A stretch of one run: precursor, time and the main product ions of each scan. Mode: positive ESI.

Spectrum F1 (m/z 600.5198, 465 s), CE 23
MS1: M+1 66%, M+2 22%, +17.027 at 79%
| m/z | rel. int. |
|---|---|
| 69.082 | 72 |
| 87.001 | 84 |
| 90.892 | 87 |
| 122.856 | 86 |
| 225.275 | 82 |
| 396.820 | 78 |
| 415.254 | 100 |

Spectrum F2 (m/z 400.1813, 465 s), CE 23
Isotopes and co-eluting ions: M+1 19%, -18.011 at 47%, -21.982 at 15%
| m/z | rel. int. |
|---|---|
| 55.973 | 2 |
| 68.988 | 3 |
| 128.146 | 2 |
| 132.840 | 2 |
| 134.117 | 2 |
| 160.814 | 2 |
| 187.162 | 2 |
| 267.933 | 2 |
| 303.757 | 2 |
| 369.318 | 2 |
| 369.987 | 2 |
| 383.866 | 3 |
| 400.181 | 100 |

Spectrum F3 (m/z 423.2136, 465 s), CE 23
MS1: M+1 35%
| m/z | rel. int. |
|---|---|
| 67.041 | 2 |
| 69.883 | 2 |
| 89.059 | 3 |
| 183.822 | 2 |
| 195.922 | 2 |
| 204.849 | 2 |
| 365.048 | 2 |
| 373.875 | 2 |
| 423.214 | 100 |

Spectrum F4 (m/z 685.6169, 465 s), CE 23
| m/z | rel. int. |
|---|---|
| 73.047 | 5 |
| 108.104 | 4 |
| 149.045 | 5 |
| 216.894 | 4 |
| 221.084 | 12 |
| 222.085 | 5 |
| 225.043 | 6 |
| 239.095 | 20 |
| 240.097 | 6 |
| 295.104 | 5 |
| 299.063 | 9 |
| 301.059 | 4 |
| 341.018 | 10 |
| 342.019 | 8 |
| 355.070 | 41 |
| 356.070 | 36 |
| 357.068 | 16 |
| 359.029 | 31 |
| 360.030 | 24 |
| 361.027 | 8 |
| 425.168 | 4 |
| 429.089 | 65 |
| 430.089 | 100 |
| 431.087 | 45 |
| 564.078 | 4 |
| 565.519 | 10 |
| 587.504 | 9 |
| 648.856 | 3 |

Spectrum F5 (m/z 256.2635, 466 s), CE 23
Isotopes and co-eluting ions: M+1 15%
| m/z | rel. int. |
|---|---|
| 256.263 | 100 |

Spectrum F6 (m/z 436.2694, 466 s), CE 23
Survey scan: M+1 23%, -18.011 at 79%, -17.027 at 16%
| m/z | rel. int. |
|---|---|
| 83.960 | 93 |
| 208.754 | 86 |
| 218.221 | 92 |
| 287.046 | 91 |
| 357.409 | 100 |
| 407.150 | 87 |
| 415.228 | 83 |

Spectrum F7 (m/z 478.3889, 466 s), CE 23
| m/z | rel. int. |
|---|---|
| 97.895 | 43 |
| 98.010 | 47 |
| 173.974 | 51 |
| 202.066 | 100 |

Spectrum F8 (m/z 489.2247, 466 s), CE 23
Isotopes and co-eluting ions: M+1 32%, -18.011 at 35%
| m/z | rel. int. |
|---|---|
| 65.072 | 2 |
| 66.951 | 2 |
| 204.005 | 2 |
| 377.189 | 4 |
| 416.134 | 2 |
| 418.997 | 2 |
| 433.250 | 3 |
| 489.225 | 100 |

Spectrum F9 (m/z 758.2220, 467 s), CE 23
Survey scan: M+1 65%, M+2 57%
| m/z | rel. int. |
|---|---|
| 149.045 | 13 |
| 166.824 | 4 |
| 167.056 | 9 |
| 198.848 | 4 |
| 221.084 | 19 |
| 225.043 | 9 |
| 239.095 | 18 |
| 281.051 | 45 |
| 295.104 | 8 |
| 299.062 | 100 |
| 341.018 | 10 |
| 355.070 | 46 |
| 359.029 | 40 |
| 369.121 | 5 |
| 415.037 | 50 |
| 417.846 | 4 |
| 429.089 | 58 |
| 463.468 | 4 |
| 466.061 | 4 |
| 503.107 | 67 |
| 563.075 | 5 |
| 570.630 | 3 |
| 591.340 | 4 |
| 632.977 | 4 |
| 661.272 | 4 |
| 758.223 | 7 |

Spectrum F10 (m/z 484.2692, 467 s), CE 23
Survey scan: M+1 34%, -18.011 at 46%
| m/z | rel. int. |
|---|---|
| 100.973 | 10 |
| 382.743 | 11 |
| 484.275 | 100 |

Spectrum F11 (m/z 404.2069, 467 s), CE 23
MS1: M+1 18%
| m/z | rel. int. |
|---|---|
| 102.893 | 87 |
| 103.930 | 100 |
| 107.944 | 97 |
| 113.024 | 76 |
| 323.098 | 89 |
| 362.315 | 88 |
| 397.713 | 99 |

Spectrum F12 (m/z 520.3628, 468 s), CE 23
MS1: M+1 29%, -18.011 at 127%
| m/z | rel. int. |
|---|---|
| 79.953 | 77 |
| 163.899 | 100 |
| 278.813 | 88 |
| 291.202 | 91 |
| 317.236 | 93 |
| 322.050 | 91 |
| 323.121 | 83 |

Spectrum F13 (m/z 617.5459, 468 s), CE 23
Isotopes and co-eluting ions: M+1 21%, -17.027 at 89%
| m/z | rel. int. |
|---|---|
| 70.064 | 85 |
| 83.994 | 80 |
| 89.060 | 100 |
| 129.968 | 75 |
| 174.124 | 85 |
| 179.824 | 84 |
| 236.227 | 76 |
| 389.715 | 88 |
| 451.670 | 83 |

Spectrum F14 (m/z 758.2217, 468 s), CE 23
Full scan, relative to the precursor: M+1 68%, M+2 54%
| m/z | rel. int. |
|---|---|
| 86.075 | 13 |
| 109.904 | 14 |
| 122.018 | 15 |
| 171.904 | 14 |
| 184.073 | 100 |
| 239.097 | 19 |
| 281.051 | 17 |
| 299.061 | 31 |
| 300.063 | 25 |
| 301.059 | 31 |
| 357.067 | 16 |
| 421.776 | 13 |
| 430.092 | 21 |
| 431.085 | 27 |
| 500.972 | 15 |
| 504.107 | 15 |
| 505.104 | 18 |
| 506.106 | 17 |
| 557.718 | 15 |
| 640.130 | 14 |

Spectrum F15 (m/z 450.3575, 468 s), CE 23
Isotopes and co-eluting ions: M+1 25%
| m/z | rel. int. |
|---|---|
| 59.911 | 92 |
| 124.829 | 100 |
| 154.009 | 80 |
| 209.972 | 80 |
| 349.394 | 88 |

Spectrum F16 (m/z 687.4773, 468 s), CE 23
| m/z | rel. int. |
|---|---|
| 118.077 | 15 |
| 232.816 | 12 |
| 356.070 | 26 |
| 357.068 | 29 |
| 358.069 | 18 |
| 362.025 | 22 |
| 430.090 | 51 |
| 431.085 | 78 |
| 432.086 | 69 |
| 457.987 | 16 |
| 619.493 | 100 |

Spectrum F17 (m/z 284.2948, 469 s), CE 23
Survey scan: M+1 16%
| m/z | rel. int. |
|---|---|
| 284.295 | 100 |

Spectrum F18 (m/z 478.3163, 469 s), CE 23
| m/z | rel. int. |
|---|---|
| 89.113 | 46 |
| 140.122 | 55 |
| 202.066 | 100 |
| 207.883 | 69 |
| 401.002 | 54 |

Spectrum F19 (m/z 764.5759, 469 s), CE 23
| m/z | rel. int. |
|---|---|
| 102.128 | 89 |
| 482.383 | 19 |
| 500.394 | 100 |
| 607.394 | 18 |
| 663.454 | 24 |

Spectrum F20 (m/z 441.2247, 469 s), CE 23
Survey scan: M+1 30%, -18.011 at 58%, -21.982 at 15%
| m/z | rel. int. |
|---|---|
| 202.767 | 1 |
| 212.259 | 1 |
| 291.871 | 1 |
| 312.949 | 1 |
| 423.000 | 1 |
| 441.224 | 100 |

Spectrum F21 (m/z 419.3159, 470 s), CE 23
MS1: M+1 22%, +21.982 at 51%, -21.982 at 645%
| m/z | rel. int. |
|---|---|
| 63.887 | 72 |
| 99.095 | 67 |
| 288.247 | 70 |
| 363.172 | 100 |
| 414.720 | 66 |

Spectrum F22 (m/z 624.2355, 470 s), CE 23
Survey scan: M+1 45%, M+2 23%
| m/z | rel. int. |
|---|---|
| 68.949 | 79 |
| 86.909 | 65 |
| 88.978 | 94 |
| 181.183 | 64 |
| 223.799 | 67 |
| 223.813 | 76 |
| 252.791 | 69 |
| 295.104 | 100 |
| 369.122 | 68 |
| 440.821 | 72 |
| 572.857 | 66 |

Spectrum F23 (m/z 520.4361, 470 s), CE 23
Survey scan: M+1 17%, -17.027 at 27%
| m/z | rel. int. |
|---|---|
| 71.270 | 89 |
| 119.352 | 92 |
| 293.410 | 76 |
| 452.699 | 100 |

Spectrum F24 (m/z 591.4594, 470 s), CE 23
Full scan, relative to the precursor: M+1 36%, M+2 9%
| m/z | rel. int. |
|---|---|
| 591.459 | 100 |

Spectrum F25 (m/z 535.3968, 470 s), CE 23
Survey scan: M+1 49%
| m/z | rel. int. |
|---|---|
| 60.988 | 1 |
| 180.810 | 1 |
| 182.925 | 1 |
| 281.051 | 2 |
| 299.061 | 4 |
| 415.035 | 2 |
| 531.388 | 1 |
| 535.396 | 100 |

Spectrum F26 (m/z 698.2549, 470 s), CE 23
| m/z | rel. int. |
|---|---|
| 102.128 | 100 |
| 123.886 | 5 |
| 131.001 | 6 |
| 156.897 | 5 |
| 221.084 | 13 |
| 239.095 | 13 |
| 295.103 | 10 |
| 299.062 | 7 |
| 369.121 | 14 |

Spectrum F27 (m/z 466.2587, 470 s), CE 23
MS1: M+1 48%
| m/z | rel. int. |
|---|---|
| 83.906 | 68 |
| 91.910 | 100 |
| 166.927 | 72 |
| 197.027 | 80 |
| 241.833 | 71 |
| 243.822 | 81 |
| 262.170 | 69 |
| 277.227 | 69 |
| 316.931 | 72 |
| 423.869 | 71 |

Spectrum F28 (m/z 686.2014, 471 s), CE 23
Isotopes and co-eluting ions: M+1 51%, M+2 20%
| m/z | rel. int. |
|---|---|
| 155.191 | 6 |
| 221.084 | 10 |
| 225.042 | 10 |
| 239.095 | 10 |
| 268.914 | 5 |
| 295.104 | 6 |
| 297.102 | 6 |
| 299.062 | 9 |
| 355.069 | 34 |
| 356.071 | 18 |
| 357.068 | 40 |
| 359.028 | 20 |
| 360.030 | 9 |
| 361.026 | 21 |
| 429.088 | 47 |
| 430.089 | 41 |
| 431.086 | 100 |
| 455.243 | 5 |
| 566.522 | 8 |
| 587.502 | 13 |
| 686.200 | 13 |

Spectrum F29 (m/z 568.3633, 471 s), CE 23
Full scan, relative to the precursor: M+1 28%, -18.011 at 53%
| m/z | rel. int. |
|---|---|
| 99.133 | 91 |
| 175.841 | 84 |
| 185.207 | 89 |
| 208.239 | 88 |
| 397.099 | 98 |
| 483.270 | 100 |

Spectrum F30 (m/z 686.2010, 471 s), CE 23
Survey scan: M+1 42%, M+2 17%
| m/z | rel. int. |
|---|---|
| 201.068 | 22 |
| 201.080 | 24 |
| 221.085 | 25 |
| 355.070 | 29 |
| 356.070 | 32 |
| 357.070 | 27 |
| 358.068 | 36 |
| 360.029 | 27 |
| 429.090 | 37 |
| 430.090 | 77 |
| 431.087 | 100 |
| 432.087 | 93 |
| 578.119 | 23 |
| 619.488 | 28 |

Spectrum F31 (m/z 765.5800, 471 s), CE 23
| m/z | rel. int. |
|---|---|
| 102.127 | 100 |
| 103.131 | 18 |
| 184.073 | 14 |
| 483.388 | 15 |
| 500.394 | 82 |
| 501.397 | 55 |
| 608.393 | 27 |
| 664.462 | 15 |

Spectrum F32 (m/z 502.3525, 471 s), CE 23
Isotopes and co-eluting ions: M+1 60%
| m/z | rel. int. |
|---|---|
| 104.111 | 45 |
| 110.136 | 39 |
| 127.849 | 40 |
| 167.056 | 57 |
| 299.062 | 67 |
| 415.037 | 100 |

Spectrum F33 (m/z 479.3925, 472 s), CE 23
| m/z | rel. int. |
|---|---|
| 76.019 | 98 |
| 211.046 | 100 |
| 211.176 | 97 |
| 287.269 | 96 |
| 425.789 | 99 |

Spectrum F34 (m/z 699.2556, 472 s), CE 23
| m/z | rel. int. |
|---|---|
| 93.888 | 9 |
| 102.128 | 100 |
| 202.089 | 18 |
| 236.961 | 8 |
| 298.008 | 10 |
| 369.123 | 13 |
| 579.534 | 23 |
| 601.514 | 25 |

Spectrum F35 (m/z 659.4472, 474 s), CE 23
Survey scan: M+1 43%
| m/z | rel. int. |
|---|---|
| 123.943 | 5 |
| 144.140 | 5 |
| 202.089 | 10 |
| 280.928 | 5 |
| 378.336 | 15 |
| 379.342 | 10 |
| 591.404 | 9 |
| 591.459 | 100 |

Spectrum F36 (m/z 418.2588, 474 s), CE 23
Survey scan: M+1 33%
| m/z | rel. int. |
|---|---|
| 54.974 | 86 |
| 109.844 | 88 |
| 130.137 | 100 |
| 149.047 | 88 |
| 155.069 | 78 |
| 199.066 | 88 |
| 314.845 | 75 |
| 329.948 | 80 |
| 385.107 | 83 |

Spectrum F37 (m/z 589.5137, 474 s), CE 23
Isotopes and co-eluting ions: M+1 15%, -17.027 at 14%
| m/z | rel. int. |
|---|---|
| 71.876 | 64 |
| 246.764 | 74 |
| 300.041 | 67 |
| 320.717 | 75 |
| 341.311 | 70 |
| 400.339 | 100 |
| 426.365 | 70 |
| 427.370 | 92 |
| 428.373 | 98 |
| 548.727 | 67 |

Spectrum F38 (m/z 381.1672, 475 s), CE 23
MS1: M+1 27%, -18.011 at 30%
| m/z | rel. int. |
|---|---|
| 77.033 | 1 |
| 80.973 | 1 |
| 91.874 | 2 |
| 99.054 | 1 |
| 104.082 | 1 |
| 147.056 | 2 |
| 214.159 | 1 |
| 257.908 | 2 |
| 332.201 | 1 |
| 381.167 | 100 |

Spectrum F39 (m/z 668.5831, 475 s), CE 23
| m/z | rel. int. |
|---|---|
| 73.379 | 64 |
| 100.112 | 100 |
| 119.629 | 69 |
| 148.020 | 73 |
| 360.759 | 63 |
| 379.534 | 60 |

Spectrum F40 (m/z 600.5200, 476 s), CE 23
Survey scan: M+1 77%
| m/z | rel. int. |
|---|---|
| 169.805 | 49 |
| 202.089 | 100 |
| 327.723 | 52 |
| 445.296 | 51 |
| 488.139 | 51 |
| 544.922 | 51 |
| 589.905 | 48 |

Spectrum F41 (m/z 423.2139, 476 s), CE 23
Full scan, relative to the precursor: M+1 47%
| m/z | rel. int. |
|---|---|
| 89.060 | 3 |
| 114.903 | 2 |
| 357.699 | 2 |
| 423.214 | 100 |

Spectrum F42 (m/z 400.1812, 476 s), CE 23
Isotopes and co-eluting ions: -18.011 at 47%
| m/z | rel. int. |
|---|---|
| 81.070 | 2 |
| 134.118 | 2 |
| 148.842 | 2 |
| 251.115 | 3 |
| 400.181 | 100 |

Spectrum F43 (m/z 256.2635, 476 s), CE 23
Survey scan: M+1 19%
| m/z | rel. int. |
|---|---|
| 256.263 | 100 |

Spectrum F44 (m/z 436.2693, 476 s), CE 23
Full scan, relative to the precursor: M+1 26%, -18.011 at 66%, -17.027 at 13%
| m/z | rel. int. |
|---|---|
| 91.859 | 100 |
| 129.798 | 91 |
| 150.382 | 79 |
| 166.966 | 87 |
| 201.011 | 74 |

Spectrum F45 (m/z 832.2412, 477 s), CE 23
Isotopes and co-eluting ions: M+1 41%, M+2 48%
| m/z | rel. int. |
|---|---|
| 94.133 | 7 |
| 221.084 | 13 |
| 239.095 | 15 |
| 266.226 | 7 |
| 281.051 | 14 |
| 299.062 | 28 |
| 312.200 | 8 |
| 329.003 | 7 |
| 355.070 | 100 |
| 429.090 | 25 |
| 503.106 | 9 |
| 558.029 | 7 |

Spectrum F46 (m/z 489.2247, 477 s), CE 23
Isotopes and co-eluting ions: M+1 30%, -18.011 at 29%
| m/z | rel. int. |
|---|---|
| 288.142 | 1 |
| 377.188 | 3 |
| 383.389 | 2 |
| 433.249 | 4 |
| 489.225 | 100 |

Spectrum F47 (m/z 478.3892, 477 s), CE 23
| m/z | rel. int. |
|---|---|
| 57.920 | 84 |
| 78.970 | 83 |
| 101.887 | 85 |
| 180.997 | 100 |
| 187.051 | 89 |

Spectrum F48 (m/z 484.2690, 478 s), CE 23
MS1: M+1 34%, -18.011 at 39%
| m/z | rel. int. |
|---|---|
| 89.060 | 9 |
| 99.009 | 7 |
| 110.124 | 8 |
| 125.944 | 7 |
| 143.052 | 10 |
| 399.179 | 15 |
| 467.358 | 13 |
| 484.276 | 100 |

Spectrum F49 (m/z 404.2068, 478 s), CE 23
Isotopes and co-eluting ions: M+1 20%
| m/z | rel. int. |
|---|---|
| 74.105 | 56 |
| 83.893 | 56 |
| 115.060 | 55 |
| 202.066 | 100 |
| 276.898 | 63 |

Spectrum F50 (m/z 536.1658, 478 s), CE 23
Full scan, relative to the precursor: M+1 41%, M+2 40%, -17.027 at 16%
| m/z | rel. int. |
|---|---|
| 66.950 | 29 |
| 74.091 | 30 |
| 79.903 | 26 |
| 105.000 | 27 |
| 182.891 | 26 |
| 214.813 | 23 |
| 281.051 | 36 |
| 299.062 | 100 |
| 415.038 | 36 |
| 503.106 | 38 |

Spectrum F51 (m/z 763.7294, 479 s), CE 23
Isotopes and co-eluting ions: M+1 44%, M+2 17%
| m/z | rel. int. |
|---|---|
| 102.128 | 100 |
| 116.134 | 10 |
| 184.074 | 17 |
| 192.009 | 10 |
| 194.887 | 9 |
| 221.268 | 9 |
| 226.263 | 9 |
| 251.011 | 8 |
| 284.945 | 12 |
| 380.353 | 34 |
| 621.834 | 9 |
| 649.648 | 10 |
| 663.454 | 24 |

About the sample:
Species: Homo sapiens
MS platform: Thermo Orbitrap Exploris 240
Preparation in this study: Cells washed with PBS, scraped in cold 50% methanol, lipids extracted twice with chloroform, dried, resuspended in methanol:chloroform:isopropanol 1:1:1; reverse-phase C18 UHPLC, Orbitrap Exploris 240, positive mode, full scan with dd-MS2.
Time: 48 hours post infection
Strain: HFF-hTERT fibroblasts
Material: cultured fibroblast cells
Treatment: HCMV infection (TB40/E-GFP)
Title: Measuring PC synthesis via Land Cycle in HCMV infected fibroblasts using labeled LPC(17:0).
